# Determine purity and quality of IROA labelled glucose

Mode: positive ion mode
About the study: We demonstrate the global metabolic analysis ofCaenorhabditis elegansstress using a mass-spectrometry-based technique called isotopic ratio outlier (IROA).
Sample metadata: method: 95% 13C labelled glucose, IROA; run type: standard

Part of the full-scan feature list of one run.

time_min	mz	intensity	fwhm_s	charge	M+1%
1.40	195.174	2.2e5	4	-	-
1.41	276.166	8.6e5	5	-	-
1.41	437.167	4.3e5	3	-	-
1.41	148.073	3.3e5	6	-	-
1.41	175.054	3.0e5	3	-	-
1.41	333.186	2.6e5	3	-	-
1.42	210.088	1.1e6	3	-	-
1.42	192.077	7.0e5	3	-	-
1.42	154.541	5.0e5	3	-	-
1.42	175.070	4.3e5	4	-	-
1.42	162.527	3.3e5	3	-	-
1.42	479.178	3.1e5	2	-	-
1.42	114.967	2.7e5	3	-	-
1.42	163.546	8.0e5	3	-	-
1.42	246.128	7.1e5	4	-	-
1.42	273.156	6.8e5	4	-	-
1.42	227.070	5.9e5	3	-	-
1.42	234.554	3.4e5	2	-	-
1.42	223.000	2.4e5	4	-	-
1.43	309.107	5.1e5	5	-	-
1.43	145.097	4.4e5	4	-	-
1.43	235.109	2.9e5	5	-	-
1.43	122.060	2.5e5	9	-	-
1.43	310.111	9.8e5	6	-	-
1.43	128.071	4.6e5	4	-	-
1.44	191.073	3.7e5	3	-	-
1.44	341.125	2.4e5	5	-	-
1.44	383.075	4.7e5	4	-	-
1.44	234.083	4.7e5	4	-	-
1.45	240.117	6.5e5	4	-	-
1.45	485.248	6.4e5	4	-	-
1.45	484.244	6.3e5	4	-	-
1.45	245.132	5.8e5	4	-	-
1.45	230.169	4.4e5	4	-	-
1.45	483.131	3.4e5	2	-	-
1.45	181.566	3.3e5	3	-	-
1.45	209.131	2.7e5	4	-	-
1.45	327.080	2.5e5	2	-	-
1.45	222.106	2.2e5	2	-	-
1.45	208.097	2.0e6	4	-	-
1.45	231.173	1.3e6	4	-	-
1.45	206.103	1.2e6	4	-	-
1.45	343.052	1.1e6	4	-	-
1.45	384.079	1.0e6	4	-	-
1.45	132.075	1.0e6	5	-	-
1.45	182.068	6.0e5	4	-	-
1.45	286.040	5.0e5	4	-	-
1.45	233.581	3.4e5	4	-	-
1.45	185.131	3.1e5	2	-	-
1.45	282.144	2.8e5	3	-	-
1.45	482.127	2.3e5	2	-	-
1.46	265.109	2.1e6	4	-	-
1.46	163.089	1.3e6	4	-	-
1.46	223.110	9.6e5	5	-	-
1.46	264.106	9.4e5	3	-	-
1.46	133.064	3.7e5	4	-	-
1.46	131.072	3.4e5	3	-	-
1.46	445.120	3.4e5	188	-	-
1.46	270.040	2.6e5	25	-	-
1.46	437.346	2.4e5	4	-	-
1.46	207.094	8.0e5	3	-	-
1.46	118.029	5.0e5	4	-	-
1.46	162.086	4.5e5	4	-	-
1.46	342.049	3.8e5	4	-	-
1.46	237.991	3.4e5	3	-	-
1.46	142.053	3.2e5	4	-	-
1.46	113.986	3.1e5	34	-	-
1.46	205.576	2.9e5	3	-	-
1.46	148.097	2.5e5	6	-	-
1.47	176.093	4.9e5	4	-	-
1.47	133.043	2.9e5	3	-	-
1.47	160.048	2.6e5	2	-	-
1.47	183.102	2.4e5	6	-	-
1.47	378.069	2.0e5	1	-	-
1.47	233.012	6.4e5	4	-	-
1.47	181.050	3.4e5	4	-	-
1.47	133.055	2.7e5	8	-	-
1.47	182.030	2.7e5	3	-	-
1.48	135.067	2.3e6	4	-	-
1.48	181.552	6.5e5	4	-	-
1.48	134.063	6.4e5	4	-	-
1.48	130.050	3.3e5	9	-	-
1.48	114.967	2.8e5	4	-	-
1.48	148.073	2.6e5	4	-	-
1.48	141.128	2.5e5	10	-	-
1.48	104.050	3.2e5	9	-	-
1.48	148.060	2.7e5	4	-	-
1.49	191.000	4.1e5	4	-	-
1.49	146.054	3.4e5	5	-	-
1.49	191.986	3.3e5	8	-	-
1.49	188.995	2.6e5	13	-	-
1.49	152.045	2.5e5	3	-	-
1.49	130.982	2.2e5	4	-	-
1.49	319.143	2.1e5	2	-	-
1.49	104.107	1.9e5	4	-	-
1.50	254.169	3.8e5	8	-	-
1.50	222.157	2.3e5	5	-	-
1.50	300.129	1.9e5	5	-	-
1.50	148.085	3.0e5	2	-	-
1.50	130.159	2.7e5	2	-	-
